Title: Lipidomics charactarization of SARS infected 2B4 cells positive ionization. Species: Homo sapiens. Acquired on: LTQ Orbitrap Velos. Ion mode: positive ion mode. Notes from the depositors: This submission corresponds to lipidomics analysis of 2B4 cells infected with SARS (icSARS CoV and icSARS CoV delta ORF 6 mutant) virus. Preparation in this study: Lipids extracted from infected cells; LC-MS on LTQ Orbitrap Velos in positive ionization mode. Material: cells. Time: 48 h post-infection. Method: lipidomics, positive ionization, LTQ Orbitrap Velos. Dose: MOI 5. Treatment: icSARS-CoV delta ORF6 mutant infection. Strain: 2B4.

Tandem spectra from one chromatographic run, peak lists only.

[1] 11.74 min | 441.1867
119.0375 (999), 133.0001 (45), 307.1541 (66), 315.1646 (52), 395.2175 (42), 422.3027 (44), 423.2226 (303), 424.2050 (88)

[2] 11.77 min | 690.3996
184.0067 (43), 255.1292 (120), 273.1247 (108), 401.1999 (90), 455.2509 (114), 473.2645 (203), 601.3311 (590), 619.3300 (109), 655.3954 (999), 672.5350 (130), 673.3804 (910)

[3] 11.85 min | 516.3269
119.0568 (89), 279.1105 (65), 280.1858 (61), 291.2172 (40), 373.1767 (236), 414.1958 (72), 443.3167 (75), 460.2389 (89), 470.2632 (76), 481.2764 (116), 494.4847 (53), 498.3072 (250), 499.2932 (999), 504.4257 (50), 507.5002 (116)

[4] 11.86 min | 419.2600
135.0141 (54), 191.0504 (108), 192.0641 (120), 209.0763 (155), 210.0816 (168), 251.1202 (353), 252.1413 (560), 297.1174 (49), 342.1655 (166), 343.1931 (47), 345.1902 (243), 349.1126 (113), 359.1534 (46), 363.1640 (999), 373.1598 (370), 383.1924 (310), 384.2409 (187), 391.2807 (79), 401.1963 (640), 402.2255 (734), 403.0932 (71), 410.7034 (88)

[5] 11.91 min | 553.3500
265.1234 (473), 266.1161 (554), 311.1802 (74), 312.2397 (64), 353.1451 (55), 369.2742 (92), 453.2805 (80), 459.0809 (102), 480.2680 (85), 483.3378 (75), 490.3617 (52), 493.3053 (69), 497.2106 (112), 507.3187 (136), 510.3933 (70), 517.3298 (79), 518.3777 (156), 523.2686 (235), 535.2880 (611), 536.2445 (999), 537.0027 (94), 544.2271 (68)

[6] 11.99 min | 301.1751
173.0678 (65), 213.1246 (48), 227.0728 (50), 231.1061 (49), 240.2049 (86), 241.1518 (66), 243.0925 (47), 245.0971 (143), 255.1804 (448), 257.1595 (45), 259.1124 (87), 265.1547 (82), 269.0582 (67), 273.1648 (149), 282.2062 (72), 283.1544 (999)

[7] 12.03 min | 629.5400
267.2036 (49), 271.1873 (83), 289.2057 (52), 341.2704 (999), 342.2698 (235), 343.2808 (114), 345.2408 (240), 594.3007 (52), 611.3186 (105), 612.2887 (129), 620.5161 (50)

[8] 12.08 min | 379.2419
259.1346 (42), 279.1261 (999), 323.0983 (43), 349.2083 (79), 361.1904 (312)

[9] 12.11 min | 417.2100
119.0489 (999), 120.0349 (705), 121.0547 (204), 126.9789 (65), 132.9813 (45), 134.0191 (40), 278.0569 (45), 279.0560 (79), 288.2783 (67), 295.1162 (58), 296.0790 (191), 297.0710 (288), 347.1921 (45), 361.1206 (49), 371.1261 (45), 399.1981 (357), 400.1978 (103), 401.0692 (54)

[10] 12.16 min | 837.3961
517.2924 (53), 543.2789 (103), 585.3336 (345), 603.3246 (262), 651.5499 (68), 652.5775 (114), 751.3716 (999), 752.0873 (55), 777.3450 (111), 793.4227 (48)

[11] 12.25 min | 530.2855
135.0258 (999), 419.1901 (816), 512.2922 (64), 513.2868 (127)

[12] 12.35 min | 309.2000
115.0378 (339), 165.0528 (144), 175.1103 (44), 179.1045 (52), 193.1208 (141), 203.1049 (54), 221.1153 (999), 253.1411 (665), 309.2027 (106)

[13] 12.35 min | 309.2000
115.0429 (81), 199.1624 (44), 221.0868 (600), 253.1165 (999), 263.2113 (82), 277.1298 (521), 281.2836 (58), 291.1425 (179)

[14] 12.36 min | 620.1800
149.0221 (999), 150.0254 (208), 193.0479 (779), 194.0512 (205), 199.0735 (65), 217.0839 (117), 218.0874 (41), 341.0628 (125), 342.0655 (79), 359.0730 (68), 360.0766 (48), 385.0890 (72), 386.0916 (57)

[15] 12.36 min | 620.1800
148.9280 (432), 149.9739 (128), 192.9811 (718), 193.9683 (289), 235.0439 (274), 236.0581 (151), 261.1215 (90), 263.0989 (134), 341.0667 (192), 342.0812 (119), 385.0719 (438), 386.0778 (465), 453.1642 (87), 454.1266 (171), 533.1097 (457), 534.1211 (999), 535.1071 (110), 585.3674 (118), 601.3670 (117), 602.3476 (680), 603.3289 (953), 611.1549 (156)

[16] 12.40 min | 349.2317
249.1422 (678), 279.1156 (999), 319.1969 (57), 321.2243 (72), 331.2094 (198)

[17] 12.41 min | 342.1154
91.0728 (59), 97.0294 (70), 98.0358 (395), 116.0397 (96), 133.0077 (999), 150.0407 (65), 151.0041 (830), 174.0247 (63), 178.0039 (211), 193.0530 (296), 202.0560 (142), 219.0659 (94), 235.0499 (258), 248.0447 (567), 265.1635 (110), 266.0761 (347), 281.1483 (79), 285.1812 (70), 296.1476 (67), 323.1713 (407), 324.1755 (561), 325.1466 (92)

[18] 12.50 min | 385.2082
249.1439 (228), 279.1543 (125), 285.1203 (230), 331.2215 (51), 349.2318 (999), 385.2078 (279)

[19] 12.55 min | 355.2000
179.0661 (40), 215.0425 (75), 221.1491 (434), 249.1436 (481), 285.1208 (67), 291.2266 (44), 319.2213 (999), 355.1973 (189)

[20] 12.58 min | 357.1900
217.0396 (84), 221.1492 (463), 249.1438 (477), 287.1170 (69), 291.2269 (49), 319.2215 (999), 320.2249 (84), 321.2278 (56)

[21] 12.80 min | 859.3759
275.0982 (70), 283.0168 (50), 373.1700 (86), 435.1965 (145), 521.2332 (224), 522.2356 (30), 539.2435 (54), 565.2227 (65), 601.2699 (69), 607.2692 (291), 608.2712 (44), 625.2794 (90), 687.3054 (342), 688.3087 (72), 713.2851 (53), 773.3414 (685), 774.3450 (151), 799.3215 (90), 817.3314 (236), 818.3362 (55), 859.3775 (999)

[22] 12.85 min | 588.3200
133.0635 (109), 134.0672 (49), 135.0792 (999), 136.0825 (528), 137.0857 (94), 173.0943 (85), 174.0976 (63), 285.1460 (188), 286.1493 (296), 287.1520 (182), 325.1765 (164), 326.1801 (292), 327.1835 (225), 421.2263 (42), 571.2905 (374)

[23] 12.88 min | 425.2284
119.0390 (999), 132.9873 (124), 141.0242 (62), 151.0238 (49), 161.0591 (106), 187.0609 (61), 215.0514 (186), 233.0538 (56), 275.1100 (189), 291.1096 (184), 390.3376 (57), 407.2626 (64), 408.3339 (165)

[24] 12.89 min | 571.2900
135.0091 (528), 136.0109 (294), 136.9878 (69), 158.9973 (66), 173.0411 (95), 174.0486 (84), 265.0976 (170), 266.0803 (265), 267.0847 (151), 283.0988 (81), 284.1299 (122), 285.1092 (625), 286.1137 (927), 287.1111 (554), 325.1553 (465), 326.1526 (974), 327.1730 (999), 328.1760 (462), 329.1881 (363), 459.2375 (136), 553.2897 (120), 554.3581 (95)

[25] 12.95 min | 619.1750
148.9757 (139), 193.0089 (192), 199.0341 (42), 341.0303 (102), 385.0706 (179), 409.4265 (50), 533.1323 (719), 534.1329 (56), 601.3443 (904), 602.3514 (999), 610.2113 (125), 610.8748 (48)

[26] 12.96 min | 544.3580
184.0243 (63), 285.1508 (60), 403.2312 (196), 471.3016 (107), 484.3723 (41), 496.3397 (371), 500.3535 (59), 501.3463 (86), 508.4173 (46), 509.3068 (85), 513.2238 (47), 514.3292 (635), 526.2826 (999), 527.3143 (709), 535.4317 (221)

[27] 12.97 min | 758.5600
183.9819 (999), 723.3739 (48), 740.3694 (47), 741.3939 (167)

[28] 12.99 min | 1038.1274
141.0688 (196), 168.0554 (40), 169.0634 (60), 185.0581 (407), 197.0692 (333), 233.0246 (839), 261.0887 (999), 337.1188 (165), 632.0941 (42), 736.1845 (106), 800.1467 (334), 864.1061 (224)

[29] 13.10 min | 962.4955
209.0627 (56), 493.2301 (737), 777.4085 (999), 945.4789 (273)

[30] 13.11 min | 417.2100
119.0514 (999), 120.0583 (751), 121.0796 (186), 127.0083 (84), 127.9916 (43), 132.9828 (52), 278.0990 (53), 279.1265 (73), 295.1134 (61), 296.1329 (177), 297.1200 (274), 361.1822 (53), 371.2231 (87), 398.2868 (181), 399.2548 (230), 400.2881 (41)

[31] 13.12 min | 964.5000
493.3307 (262), 494.2712 (419), 495.3319 (270), 777.4553 (87), 778.4719 (314), 779.4493 (999), 888.7141 (42), 920.6895 (60), 929.6477 (109), 946.5543 (210), 947.5916 (392)

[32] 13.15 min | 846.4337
97.9898 (342), 167.2120 (297), 184.0719 (375), 220.0071 (293), 243.9636 (348), 253.7796 (352), 256.0705 (289), 384.3518 (374), 438.9017 (510), 579.1600 (307), 630.8956 (342), 661.5983 (999), 711.6474 (321), 716.1386 (315)

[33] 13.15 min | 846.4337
531.2889 (42), 564.3197 (46), 660.7245 (74), 661.6447 (999), 802.9952 (46), 811.5300 (119), 828.5312 (216), 829.5598 (260)

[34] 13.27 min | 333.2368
95.0766 (62), 121.0564 (63), 135.0423 (50), 149.0625 (54), 161.0850 (96), 163.1086 (66), 177.1163 (75), 179.1011 (187), 191.1288 (52), 233.1110 (441), 249.1577 (465), 251.1153 (58), 263.1357 (467), 277.1530 (111), 287.2150 (118), 291.1482 (61), 297.1946 (138), 303.1998 (94), 305.2350 (151), 314.2585 (85), 315.2191 (999), 316.2111 (103)

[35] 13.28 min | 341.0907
133.0007 (63), 173.0573 (257), 209.0547 (243), 235.1782 (45), 267.2159 (56), 271.1496 (76), 281.1283 (316), 283.1247 (74), 284.1082 (164), 285.1237 (500), 295.2422 (112), 296.1524 (63), 297.2213 (65), 299.1758 (66), 303.2167 (76), 304.2036 (46), 305.1914 (138), 313.2498 (82), 322.2129 (188), 323.1909 (999), 324.1718 (47), 326.0423 (44)

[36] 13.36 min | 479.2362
213.0205 (74), 227.1337 (66), 283.1090 (78), 285.2386 (51), 343.1653 (48), 381.1993 (71), 405.1378 (280), 409.3076 (72), 419.2738 (155), 423.1696 (173), 433.3079 (200), 434.4925 (47), 436.4073 (64), 443.2568 (113), 444.3042 (55), 447.3967 (82), 449.1830 (64), 461.1522 (999), 462.2483 (300), 463.0061 (76), 470.2674 (93), 470.9351 (168)

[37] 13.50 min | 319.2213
221.1066 (196), 249.1245 (999), 291.1930 (113), 301.1643 (151)

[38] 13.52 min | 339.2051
239.1030 (130), 269.1214 (51), 277.1513 (81), 279.1551 (44), 283.1211 (999), 295.1550 (193), 303.2079 (104), 321.1993 (216), 339.2064 (95)

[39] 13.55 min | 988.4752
493.2742 (524), 519.2390 (498), 737.4390 (93), 803.3994 (539), 926.6901 (44), 927.6208 (55), 928.6585 (765), 970.8323 (158), 971.6357 (999)

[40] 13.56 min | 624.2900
135.0793 (999), 136.0826 (85), 227.0812 (75), 228.0844 (54), 229.0782 (543)

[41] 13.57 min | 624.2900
134.9955 (107), 229.0381 (104), 419.2124 (220), 512.2803 (66), 513.2241 (999), 589.4665 (42), 606.3810 (132), 607.3378 (179)

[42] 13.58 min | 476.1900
119.0338 (252), 251.0950 (64), 279.0787 (61), 335.3472 (86), 342.0938 (73), 353.1794 (481), 356.0792 (55), 367.1735 (319), 371.2180 (926), 404.9950 (114), 406.0725 (66), 413.3240 (107), 416.2916 (83), 417.2100 (256), 419.2820 (61), 420.2113 (401), 430.1725 (240), 440.2601 (76), 441.2858 (124), 457.4032 (105), 458.2630 (658), 459.2381 (999)

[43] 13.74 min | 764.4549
156.9553 (190), 271.0078 (409), 385.0100 (108), 499.0675 (57), 579.5302 (60), 623.4985 (113), 704.4939 (134), 721.4482 (289), 729.3786 (999), 734.4266 (44), 747.4891 (435)

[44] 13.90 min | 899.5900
90.0630 (61), 121.0653 (72), 131.0685 (103), 133.0848 (999), 134.0879 (139), 147.0793 (119), 147.1690 (52), 149.0958 (70), 165.0891 (96), 175.0945 (58), 177.1116 (113), 243.0963 (58), 247.2032 (399), 248.2066 (193), 291.2292 (459), 292.2341 (246), 300.3313 (54), 414.1257 (57), 539.1611 (63), 591.2476 (54), 646.2903 (60), 735.0564 (52)

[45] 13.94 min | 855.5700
794.6010 (133), 795.5764 (947), 837.6104 (607), 838.5688 (999), 839.3137 (42)

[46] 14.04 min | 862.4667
677.5446 (252), 775.5524 (71), 776.4809 (42), 827.4648 (999), 844.5182 (129), 845.3947 (213)

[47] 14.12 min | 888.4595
419.2354 (81), 493.2808 (999), 569.3203 (70), 703.3931 (390), 737.3484 (299), 777.4314 (673), 870.5871 (41), 871.5150 (173)

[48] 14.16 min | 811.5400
750.6104 (134), 751.5491 (738), 793.6186 (618), 794.5441 (999), 795.1968 (50)

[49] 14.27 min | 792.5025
183.9821 (56), 607.5522 (224), 651.5583 (158), 749.4792 (999)

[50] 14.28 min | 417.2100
119.0344 (999), 120.0331 (694), 121.0356 (189), 126.9765 (75), 127.9552 (41), 132.9885 (49), 157.1089 (44), 278.0959 (41), 279.0608 (79), 295.0697 (55), 296.0918 (176), 297.0882 (275), 347.2049 (178), 361.1646 (43), 399.2304 (214)

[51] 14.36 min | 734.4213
184.0171 (709), 493.3007 (42), 549.4198 (71), 716.4708 (124), 717.4678 (999), 725.6238 (85)

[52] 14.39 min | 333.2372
233.1266 (152), 249.1444 (61), 263.1537 (999), 270.2312 (42), 277.1307 (106), 287.1958 (92), 297.2240 (53), 303.2792 (158), 305.2797 (68), 314.3372 (89), 315.2160 (675), 316.2019 (54)

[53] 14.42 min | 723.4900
662.6332 (54), 663.4981 (344), 705.6599 (201), 706.4912 (999)

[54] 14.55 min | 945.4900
209.1070 (41), 458.3321 (54), 475.2872 (169), 476.3315 (248), 493.2574 (845), 494.2425 (999), 569.3804 (46), 570.3609 (79), 737.5572 (41), 738.3835 (56), 741.4026 (116), 742.4046 (458), 759.5031 (120), 760.4243 (526), 777.4948 (129), 778.4438 (635), 892.4481 (58), 910.4467 (482), 927.6131 (74), 928.4677 (273), 929.1927 (222), 945.4800 (187)

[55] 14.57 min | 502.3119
361.2603 (328), 415.2306 (74), 431.0522 (86), 467.3529 (60), 472.4348 (41), 484.3268 (210), 485.3494 (999), 493.7065 (414), 494.3393 (50)

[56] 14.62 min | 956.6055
235.0255 (179), 247.1956 (69), 279.1476 (86), 289.2042 (41), 291.1969 (260), 299.1195 (53), 317.1679 (51), 323.0784 (40), 335.2079 (130), 411.1613 (42), 813.4922 (52), 896.5947 (353), 938.3989 (45), 939.6262 (999)

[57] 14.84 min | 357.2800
227.0942 (509), 228.0915 (770), 339.3926 (161), 340.2275 (999)

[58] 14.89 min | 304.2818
74.0770 (69), 118.0854 (45), 122.0249 (693), 233.1611 (122), 234.2225 (40), 256.2643 (999), 268.2158 (43), 285.2468 (48), 286.2508 (535), 287.2604 (68)

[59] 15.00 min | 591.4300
531.4249 (103), 573.5865 (128), 574.4180 (999)

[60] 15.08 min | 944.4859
493.2421 (72), 643.4011 (49), 759.4046 (74), 777.5092 (115), 909.5110 (133), 926.8877 (62), 927.5114 (999)
